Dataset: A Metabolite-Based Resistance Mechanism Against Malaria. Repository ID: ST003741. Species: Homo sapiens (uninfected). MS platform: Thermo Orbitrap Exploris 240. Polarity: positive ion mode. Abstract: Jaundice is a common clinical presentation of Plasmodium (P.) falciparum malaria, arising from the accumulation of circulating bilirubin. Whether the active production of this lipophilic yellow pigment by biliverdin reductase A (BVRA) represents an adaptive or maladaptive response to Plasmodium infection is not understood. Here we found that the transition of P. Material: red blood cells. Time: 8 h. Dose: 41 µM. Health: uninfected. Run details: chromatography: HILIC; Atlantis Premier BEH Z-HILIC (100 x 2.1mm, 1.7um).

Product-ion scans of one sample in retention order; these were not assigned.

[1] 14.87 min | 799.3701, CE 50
- tall (above 20% of base peak): 636.859

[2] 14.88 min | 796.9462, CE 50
- tall (above 20% of base peak): 641.479

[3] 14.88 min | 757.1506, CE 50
- tall (above 20% of base peak): 84.081 110.071 217.098 329.006

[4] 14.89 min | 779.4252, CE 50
- tall (above 20% of base peak): 422.502 600.266 741.207

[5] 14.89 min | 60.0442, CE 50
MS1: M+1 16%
- tall (above 20% of base peak): 43.018 60.044
- short (below 5%): 42.034 43.947 47.009

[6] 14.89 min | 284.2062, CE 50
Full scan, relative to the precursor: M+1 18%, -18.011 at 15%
- tall (above 20% of base peak): 53.174 66.738 85.812 94.677 225.178 228.432 237.821

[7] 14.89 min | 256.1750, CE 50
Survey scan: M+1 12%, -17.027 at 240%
- tall (above 20% of base peak): 228.415

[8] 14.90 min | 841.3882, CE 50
- tall (above 20% of base peak): 1424.681 3460.698

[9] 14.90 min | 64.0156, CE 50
- tall (above 20% of base peak): 52.298

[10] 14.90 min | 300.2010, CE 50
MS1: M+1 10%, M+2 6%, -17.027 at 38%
- tall (above 20% of base peak): 51.915 158.838 195.954 228.426

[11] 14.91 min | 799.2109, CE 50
- tall (above 20% of base peak): 434.814

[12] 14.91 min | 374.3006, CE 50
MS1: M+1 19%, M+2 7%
- tall (above 20% of base peak): 53.331 137.373 228.411

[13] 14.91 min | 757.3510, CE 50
- tall (above 20% of base peak): 84.081 110.071 120.081 129.103 209.830

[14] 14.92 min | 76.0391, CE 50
- tall (above 20% of base peak): 41.674 69.597 76.039

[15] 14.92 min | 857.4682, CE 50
- tall (above 20% of base peak): 735.139

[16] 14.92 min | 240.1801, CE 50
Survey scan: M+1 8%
- tall (above 20% of base peak): 69.842 92.857 136.139 189.122 228.432

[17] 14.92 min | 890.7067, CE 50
- tall (above 20% of base peak): 767.435

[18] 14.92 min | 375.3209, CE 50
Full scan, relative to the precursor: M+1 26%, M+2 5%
- tall (above 20% of base peak): 64.132 78.861 106.717 140.778 174.313 218.899 219.682 238.611 273.702 353.533

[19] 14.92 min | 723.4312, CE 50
- tall (above 20% of base peak): 94.945 94.964 310.723 488.497

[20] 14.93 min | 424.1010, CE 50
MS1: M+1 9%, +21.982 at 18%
- tall (above 20% of base peak): 56.318 84.611 157.241 158.072

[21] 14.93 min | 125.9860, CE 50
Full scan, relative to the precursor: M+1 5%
- tall (above 20% of base peak): 57.010 67.964 80.049 84.960 101.005 108.045

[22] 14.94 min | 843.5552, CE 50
- tall (above 20% of base peak): 420.776 623.307

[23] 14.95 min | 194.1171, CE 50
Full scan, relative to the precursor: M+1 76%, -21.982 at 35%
- tall (above 20% of base peak): 58.065 107.049 135.044 194.118
- medium (5-20%): 85.918

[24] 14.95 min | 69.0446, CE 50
- tall (above 20% of base peak): 69.045
- medium (5-20%): 40.085 42.029 46.053 48.341 62.857

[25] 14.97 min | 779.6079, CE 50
- tall (above 20% of base peak): 1721.080 3502.096

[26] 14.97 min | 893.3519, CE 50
- tall (above 20% of base peak): 410.975 418.298 429.872 431.000 432.593 443.643 451.646 474.671 544.410 573.131 681.866 723.155 856.894 888.512

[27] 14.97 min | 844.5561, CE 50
- tall (above 20% of base peak): 94.942 110.071 290.328 399.078 518.742

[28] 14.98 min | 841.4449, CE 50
- tall (above 20% of base peak): 457.437

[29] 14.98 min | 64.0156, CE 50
- tall (above 20% of base peak): 40.470 42.203 42.530 43.002 44.516 47.424 48.938 49.277 52.585 52.787 53.671 58.431 59.460 59.953

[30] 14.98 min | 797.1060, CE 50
- tall (above 20% of base peak): 1202.316 1952.967 4747.298

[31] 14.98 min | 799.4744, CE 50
- tall (above 20% of base peak): 470.221

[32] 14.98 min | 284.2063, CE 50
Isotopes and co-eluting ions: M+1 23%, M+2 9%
- tall (above 20% of base peak): 51.006 105.259 109.586 152.821

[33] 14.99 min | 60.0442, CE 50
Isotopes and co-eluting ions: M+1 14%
- tall (above 20% of base peak): 43.018 60.044
- short (below 5%): 42.034 47.941

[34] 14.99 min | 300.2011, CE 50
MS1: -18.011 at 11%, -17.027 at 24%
- tall (above 20% of base peak): 64.196 92.708 205.442 217.548

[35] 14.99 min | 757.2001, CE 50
- tall (above 20% of base peak): 84.081 86.096 110.071 120.081 517.310

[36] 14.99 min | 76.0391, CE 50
- tall (above 20% of base peak): 40.149 50.453 58.442 76.039

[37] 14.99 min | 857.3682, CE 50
- tall (above 20% of base peak): 910.698 995.612 1381.022 1707.705 3355.131

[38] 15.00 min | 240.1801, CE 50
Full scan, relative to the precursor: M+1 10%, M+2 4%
- tall (above 20% of base peak): 50.004 51.985 53.920 60.903 67.041 73.012 83.976 91.095 114.007 116.142 137.137 222.201 227.791 229.269

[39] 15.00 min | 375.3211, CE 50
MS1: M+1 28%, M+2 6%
- tall (above 20% of base peak): 52.458 54.588 59.226 71.407 78.572 85.930 113.745 118.168 130.810 144.903

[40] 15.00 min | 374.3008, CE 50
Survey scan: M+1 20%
- tall (above 20% of base peak): 50.162 72.375 93.455 192.818 228.424 352.561

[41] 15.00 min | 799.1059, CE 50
- tall (above 20% of base peak): 560.274 725.410

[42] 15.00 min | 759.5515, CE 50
- tall (above 20% of base peak): 759.510 2025.648 4556.370 5159.629

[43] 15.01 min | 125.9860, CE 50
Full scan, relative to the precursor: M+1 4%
- tall (above 20% of base peak): 84.960 108.045 110.005

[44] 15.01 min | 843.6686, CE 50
- tall (above 20% of base peak): 549.680

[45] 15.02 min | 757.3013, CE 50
- tall (above 20% of base peak): 84.081 110.071 378.918 538.088

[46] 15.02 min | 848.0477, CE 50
- tall (above 20% of base peak): 110.071 120.081 284.017 570.738 710.205

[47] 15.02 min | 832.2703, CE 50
- tall (above 20% of base peak): 110.071 120.081

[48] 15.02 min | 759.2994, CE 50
- tall (above 20% of base peak): 433.921 759.303

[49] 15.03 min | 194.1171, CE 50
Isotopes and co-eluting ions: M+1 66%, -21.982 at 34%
- tall (above 20% of base peak): 58.065 107.049 135.044 194.118

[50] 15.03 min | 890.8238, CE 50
- tall (above 20% of base peak): 646.338 858.433

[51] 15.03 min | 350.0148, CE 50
- tall (above 20% of base peak): 51.729 79.126 104.747 141.197 144.605 190.051 230.779 265.318

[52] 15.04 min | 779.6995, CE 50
- tall (above 20% of base peak): 425.754 625.817

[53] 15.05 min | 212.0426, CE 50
- tall (above 20% of base peak): 51.130 85.421 90.055 131.970 212.046

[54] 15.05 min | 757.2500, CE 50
- tall (above 20% of base peak): 84.081 86.096 90.017 110.071 129.103 397.753 453.378 500.046 594.222 607.407 642.531

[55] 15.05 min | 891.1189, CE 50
- tall (above 20% of base peak): 421.105 535.648 566.229

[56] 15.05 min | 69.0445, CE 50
- tall (above 20% of base peak): 69.045
- medium (5-20%): 42.857

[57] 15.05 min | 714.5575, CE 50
- tall (above 20% of base peak): 549.764 633.306

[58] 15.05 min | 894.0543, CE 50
- tall (above 20% of base peak): 898.946 1003.308 1596.930 4495.787 4849.336

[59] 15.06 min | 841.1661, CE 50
- tall (above 20% of base peak): 500.867 603.310

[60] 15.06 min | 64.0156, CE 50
- tall (above 20% of base peak): 45.798 47.067 58.484

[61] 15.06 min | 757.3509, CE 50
- tall (above 20% of base peak): 84.081 86.096 93.046 110.071 120.081 129.103 228.238

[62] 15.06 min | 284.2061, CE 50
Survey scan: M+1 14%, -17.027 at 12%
- tall (above 20% of base peak): 99.350 131.250 141.348 150.655 167.235

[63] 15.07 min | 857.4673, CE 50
- tall (above 20% of base peak): 400.996 453.470 474.753 510.008 533.722 605.858 677.692 682.656 703.900 725.738 766.534 790.965 798.073 810.358

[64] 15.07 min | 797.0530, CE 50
- tall (above 20% of base peak): 450.243 471.264

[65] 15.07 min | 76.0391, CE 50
- tall (above 20% of base peak): 62.525 63.909 70.603 76.039

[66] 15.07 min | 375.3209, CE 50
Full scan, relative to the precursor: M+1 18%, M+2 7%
- tall (above 20% of base peak): 53.601 68.352 78.584 98.390 123.658 294.328

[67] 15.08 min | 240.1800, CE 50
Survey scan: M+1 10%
- tall (above 20% of base peak): 90.330 97.735 133.244 154.228 164.386 173.748 184.351

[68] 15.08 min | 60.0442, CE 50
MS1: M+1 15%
- tall (above 20% of base peak): 43.018 60.044
- short (below 5%): 42.034

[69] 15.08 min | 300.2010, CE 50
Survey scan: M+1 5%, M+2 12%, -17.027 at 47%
- tall (above 20% of base peak): 56.601 57.719 89.060 234.160

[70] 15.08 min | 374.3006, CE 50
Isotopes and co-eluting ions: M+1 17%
- tall (above 20% of base peak): 77.527 97.254 139.603 141.060 228.423 325.088 347.068

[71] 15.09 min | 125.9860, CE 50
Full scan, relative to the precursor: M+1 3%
- tall (above 20% of base peak): 84.960 108.044

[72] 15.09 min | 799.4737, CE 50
- tall (above 20% of base peak): 799.354 1012.845 1330.232

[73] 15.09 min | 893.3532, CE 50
- tall (above 20% of base peak): 729.180 737.595 772.438

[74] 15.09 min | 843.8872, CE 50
- tall (above 20% of base peak): 426.696 473.755

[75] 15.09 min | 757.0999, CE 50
- tall (above 20% of base peak): 82.980 84.081 86.096 110.071

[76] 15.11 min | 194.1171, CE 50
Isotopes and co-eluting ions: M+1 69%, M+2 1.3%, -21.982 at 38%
- tall (above 20% of base peak): 58.065 107.049 135.044 194.118
- medium (5-20%): 191.931

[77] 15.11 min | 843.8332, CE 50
- tall (above 20% of base peak): 405.717 438.484 442.942 452.302 456.568 500.771 509.048 535.414 538.990 545.702 545.809 567.837 632.125 799.467

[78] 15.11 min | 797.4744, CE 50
- tall (above 20% of base peak): 824.173 3215.558

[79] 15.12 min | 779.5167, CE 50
- tall (above 20% of base peak): 434.479 496.106 607.548

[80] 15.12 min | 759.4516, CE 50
- tall (above 20% of base peak): 641.162

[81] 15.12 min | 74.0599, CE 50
- tall (above 20% of base peak): 46.065
- medium (5-20%): 74.060

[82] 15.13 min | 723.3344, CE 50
- tall (above 20% of base peak): 84.080 86.096 110.071 244.816 521.989 529.836

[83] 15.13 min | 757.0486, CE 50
- tall (above 20% of base peak): 84.081 86.096 110.071 120.081 261.892 507.706 684.815

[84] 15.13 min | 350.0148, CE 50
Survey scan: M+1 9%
- tall (above 20% of base peak): 50.579 65.370 93.453 95.203 193.033 228.412 228.438

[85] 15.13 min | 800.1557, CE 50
- tall (above 20% of base peak): 84.081 86.096 110.071 129.103 673.458 713.044

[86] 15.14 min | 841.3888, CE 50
- tall (above 20% of base peak): 764.106

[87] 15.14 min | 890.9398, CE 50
- tall (above 20% of base peak): 438.848 510.142 627.733 654.361

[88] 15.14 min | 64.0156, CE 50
- tall (above 20% of base peak): 48.550 49.804

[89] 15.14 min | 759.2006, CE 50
- tall (above 20% of base peak): 655.622 669.911

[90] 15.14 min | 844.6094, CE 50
- tall (above 20% of base peak): 110.071 120.081 129.103
- medium (5-20%): 159.801

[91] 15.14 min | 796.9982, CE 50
- tall (above 20% of base peak): 563.076 639.922
